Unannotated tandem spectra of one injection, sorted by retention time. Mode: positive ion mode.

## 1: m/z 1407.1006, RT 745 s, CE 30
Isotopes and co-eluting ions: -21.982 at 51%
611.501 | 100.0
146.982 | 88.7
794.570 | 51.7
600.865 | 38.8
177.227 | 38.1

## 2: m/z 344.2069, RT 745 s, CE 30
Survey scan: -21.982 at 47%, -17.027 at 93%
85.102 | 100.0
146.176 | 87.1
57.082 | 85.3
95.962 | 78.3

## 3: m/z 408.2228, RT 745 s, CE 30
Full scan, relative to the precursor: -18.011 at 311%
109.108 | 100.0
273.258 | 95.4

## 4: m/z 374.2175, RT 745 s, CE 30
195.967 | 100.0
191.800 | 88.6
272.426 | 84.3
82.318 | 83.5
158.063 | 80.3

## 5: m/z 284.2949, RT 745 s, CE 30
284.296 | 100.0
84.090 | 60.2
57.115 | 49.7
60.149 | 46.9
86.731 | 46.6

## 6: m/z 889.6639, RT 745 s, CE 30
184.073 | 100.0
301.014 | 10.8
772.585 | 9.0
504.348 | 8.8
300.014 | 8.2
490.331 | 8.0
505.349 | 3.5
290.348 | 3.4
188.228 | 3.1
131.867 | 3.1
95.938 | 3.0
114.988 | 2.9

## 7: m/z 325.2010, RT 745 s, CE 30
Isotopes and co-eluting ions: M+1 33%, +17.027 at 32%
121.902 | 100.0
293.535 | 99.7
118.636 | 84.7
52.713 | 82.0
182.296 | 81.8

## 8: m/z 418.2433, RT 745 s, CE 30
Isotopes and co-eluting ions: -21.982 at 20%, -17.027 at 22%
88.112 | 100.0
250.042 | 95.1
158.056 | 92.7
71.942 | 90.5

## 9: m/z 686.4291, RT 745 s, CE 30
167.947 | 100.0
307.708 | 97.0
218.927 | 95.8
104.949 | 95.3
259.833 | 94.6
319.162 | 93.2
272.238 | 93.1
77.920 | 89.1
83.003 | 88.2
493.926 | 87.6
371.903 | 87.4
616.404 | 87.1
268.013 | 85.6
136.930 | 84.7
479.895 | 84.1
343.030 | 83.9
271.767 | 82.5
101.053 | 81.8
385.825 | 80.6
487.766 | 79.5
233.146 | 79.2
133.857 | 78.7
114.122 | 78.5
147.009 | 75.9
104.938 | 75.1
327.030 | 75.0
78.105 | 74.7
618.542 | 74.3

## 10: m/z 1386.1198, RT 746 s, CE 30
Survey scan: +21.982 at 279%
190.951 | 100.0
161.507 | 99.2
279.479 | 97.4

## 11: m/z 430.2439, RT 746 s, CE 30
88.112 | 100.0
55.741 | 94.5
369.568 | 92.7
60.195 | 81.9

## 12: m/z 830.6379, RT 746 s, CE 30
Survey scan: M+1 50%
184.073 | 100.0
772.584 | 7.3
185.077 | 1.7
125.000 | 1.3

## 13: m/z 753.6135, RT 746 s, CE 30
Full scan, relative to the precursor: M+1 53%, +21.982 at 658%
184.073 | 100.0
613.520 | 24.1
327.289 | 6.8
95.086 | 3.4
353.306 | 2.7
86.097 | 2.6
93.070 | 2.1
185.078 | 1.9
81.070 | 1.8
107.086 | 1.7
163.149 | 1.7
121.101 | 1.7
124.999 | 1.5
91.054 | 1.2
109.101 | 1.1

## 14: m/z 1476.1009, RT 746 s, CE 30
184.073 | 100.0
772.585 | 10.1
567.948 | 5.3
808.213 | 4.8
184.905 | 4.5
363.245 | 4.4

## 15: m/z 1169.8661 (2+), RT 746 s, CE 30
184.073 | 100.0
794.566 | 29.2
504.343 | 19.0
772.589 | 15.6
735.496 | 14.3
611.500 | 11.0
589.519 | 10.3
795.566 | 10.2
736.491 | 8.8
490.331 | 6.1
773.581 | 5.7
505.349 | 5.5
612.497 | 5.0
185.076 | 5.0
197.657 | 4.4
1303.166 | 4.3
821.456 | 4.1
229.595 | 3.9

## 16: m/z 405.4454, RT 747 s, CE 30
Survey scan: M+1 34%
222.865 | 100.0
53.461 | 99.9
59.682 | 78.5
296.287 | 72.6
51.424 | 72.3
77.663 | 70.2
114.179 | 69.0

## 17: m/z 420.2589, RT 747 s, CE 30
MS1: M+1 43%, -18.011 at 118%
74.494 | 100.0
52.194 | 94.8
69.874 | 94.0
53.480 | 83.4

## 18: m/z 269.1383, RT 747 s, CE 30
65.644 | 100.0
73.239 | 94.9
109.102 | 88.5
138.412 | 86.8
83.901 | 84.9
214.289 | 83.4
150.504 | 82.7
133.394 | 79.9

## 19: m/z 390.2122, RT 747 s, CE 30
149.023 | 100.0
57.070 | 16.2
182.055 | 13.7
332.011 | 13.6
369.277 | 12.6

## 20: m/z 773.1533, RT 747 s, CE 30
184.073 | 100.0
185.077 | 4.5
86.096 | 2.3
125.000 | 1.3

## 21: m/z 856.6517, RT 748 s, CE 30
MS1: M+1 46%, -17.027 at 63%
184.073 | 100.0
628.538 | 7.6
223.154 | 7.2

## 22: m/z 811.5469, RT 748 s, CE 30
184.073 | 100.0
185.077 | 10.1
86.096 | 3.9
125.000 | 1.6

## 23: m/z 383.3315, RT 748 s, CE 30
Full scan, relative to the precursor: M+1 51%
383.329 | 100.0
86.383 | 27.7
357.151 | 24.2
52.749 | 24.0
228.090 | 21.5
81.250 | 20.8
53.334 | 20.5
131.669 | 19.6

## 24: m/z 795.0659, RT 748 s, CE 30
146.982 | 100.0
611.501 | 51.2
735.494 | 27.1
589.519 | 23.4
86.096 | 22.5
612.504 | 21.4
736.497 | 12.6
590.523 | 11.5
184.073 | 8.5
95.085 | 2.9
467.254 | 2.5
121.101 | 2.3
109.101 | 2.2
453.237 | 1.8
97.101 | 1.5
135.117 | 1.3
147.985 | 1.3
123.117 | 1.3
265.251 | 1.2
87.100 | 1.2
149.133 | 1.1
612.631 | 1.0

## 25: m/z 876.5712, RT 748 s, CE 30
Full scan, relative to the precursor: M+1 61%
611.504 | 100.0
735.492 | 98.0
794.574 | 86.9
146.982 | 68.5
589.525 | 32.5
237.036 | 26.9
568.423 | 26.6

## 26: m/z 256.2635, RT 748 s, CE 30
256.264 | 100.0
193.124 | 20.3
152.150 | 19.4
164.964 | 18.4

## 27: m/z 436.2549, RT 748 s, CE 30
149.023 | 100.0
88.501 | 40.1
174.435 | 37.1

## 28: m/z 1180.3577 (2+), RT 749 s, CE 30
794.565 | 100.0
611.505 | 67.4
735.499 | 54.5
589.517 | 37.9
612.503 | 27.2
1716.392 | 26.1
795.581 | 24.8
184.073 | 20.8
722.927 | 20.0

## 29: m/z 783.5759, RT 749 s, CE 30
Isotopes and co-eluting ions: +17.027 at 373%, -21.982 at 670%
184.073 | 100.0
146.982 | 5.6
86.096 | 5.0
611.502 | 2.7
125.000 | 2.3
600.504 | 1.6
589.520 | 1.3
783.573 | 1.3
490.329 | 1.3
735.501 | 1.1

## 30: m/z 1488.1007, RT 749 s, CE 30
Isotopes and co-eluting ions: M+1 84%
184.073 | 100.0
1222.618 | 9.7
199.075 | 7.7
772.593 | 6.8

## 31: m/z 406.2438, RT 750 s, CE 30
111.117 | 100.0
154.820 | 95.3
371.226 | 90.5
101.061 | 86.4

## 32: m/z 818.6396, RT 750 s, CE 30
184.073 | 100.0
290.264 | 18.4
672.042 | 18.1
784.716 | 18.0

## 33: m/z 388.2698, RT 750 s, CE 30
88.112 | 100.0
67.069 | 61.4
89.060 | 60.3
218.045 | 59.2
179.894 | 54.5
150.999 | 53.0
162.857 | 52.1

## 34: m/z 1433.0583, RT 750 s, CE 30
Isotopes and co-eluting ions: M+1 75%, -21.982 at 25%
611.498 | 100.0
243.852 | 82.6
1061.062 | 80.4
169.853 | 76.3
150.071 | 73.5

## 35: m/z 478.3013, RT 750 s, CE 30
88.112 | 100.0
110.554 | 82.1
70.905 | 71.4
92.756 | 69.2
152.662 | 69.0

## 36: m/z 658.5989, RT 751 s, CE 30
133.086 | 100.0
89.060 | 82.5
338.278 | 37.4
228.986 | 30.8
72.950 | 28.0
240.152 | 25.4

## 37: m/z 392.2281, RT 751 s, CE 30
149.023 | 100.0
150.027 | 38.1
113.060 | 7.5
66.958 | 6.7
192.774 | 6.3
251.750 | 6.1

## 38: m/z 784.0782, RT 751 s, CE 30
184.073 | 100.0
86.096 | 3.2
125.000 | 1.2

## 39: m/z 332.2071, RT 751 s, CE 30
76.434 | 100.0
52.213 | 92.1
152.610 | 90.8

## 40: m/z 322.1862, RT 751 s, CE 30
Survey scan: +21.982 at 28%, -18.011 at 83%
304.883 | 100.0
107.482 | 78.2

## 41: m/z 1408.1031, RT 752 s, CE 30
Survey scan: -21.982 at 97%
532.627 | 100.0
223.505 | 93.6
300.205 | 82.5
319.114 | 82.2

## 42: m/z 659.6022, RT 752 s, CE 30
89.059 | 100.0
321.692 | 92.5
105.922 | 79.4
287.080 | 76.8

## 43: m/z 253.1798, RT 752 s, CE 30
143.940 | 100.0
109.916 | 94.9
237.266 | 93.5
211.977 | 93.5

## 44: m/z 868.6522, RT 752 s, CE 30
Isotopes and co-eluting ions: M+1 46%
184.073 | 100.0
102.127 | 11.5
282.826 | 9.8
103.729 | 9.1
181.263 | 8.8

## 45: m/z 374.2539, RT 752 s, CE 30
178.115 | 100.0
300.964 | 90.0
242.171 | 89.1
103.069 | 84.9

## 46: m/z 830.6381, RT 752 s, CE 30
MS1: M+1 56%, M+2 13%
184.073 | 100.0
772.585 | 6.6
124.999 | 1.0

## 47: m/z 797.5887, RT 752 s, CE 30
184.073 | 100.0
628.539 | 4.3
86.096 | 3.8
125.000 | 1.8
170.057 | 1.3

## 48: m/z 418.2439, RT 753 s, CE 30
88.112 | 100.0
375.188 | 74.4
232.919 | 70.8
65.917 | 69.2
327.057 | 67.1
375.776 | 67.1

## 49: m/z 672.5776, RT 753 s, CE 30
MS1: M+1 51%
133.086 | 100.0
89.060 | 98.6
458.656 | 94.6
182.834 | 90.1
368.754 | 88.2
389.763 | 84.1
401.424 | 76.7

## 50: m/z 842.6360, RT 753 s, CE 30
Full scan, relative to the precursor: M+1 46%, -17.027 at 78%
184.073 | 100.0
281.344 | 7.7
121.017 | 7.7
157.147 | 7.3

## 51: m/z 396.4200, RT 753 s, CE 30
396.420 | 100.0
89.994 | 18.8
182.348 | 17.7
97.294 | 17.6
268.663 | 17.2
75.712 | 16.4
274.751 | 15.9

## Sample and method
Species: Caenorhabditis elegans
Instrument: Thermo Orbitrap ID-X Tribrid
Genotype: wild type
Medium: NGM plates with OP50, 51 mM NaCl
Material: whole worms (day 1 adults)
Method: positive mode lipidomics, C18
Time: day 1 adult
Sample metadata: sample source: C.Elegans tissue
Data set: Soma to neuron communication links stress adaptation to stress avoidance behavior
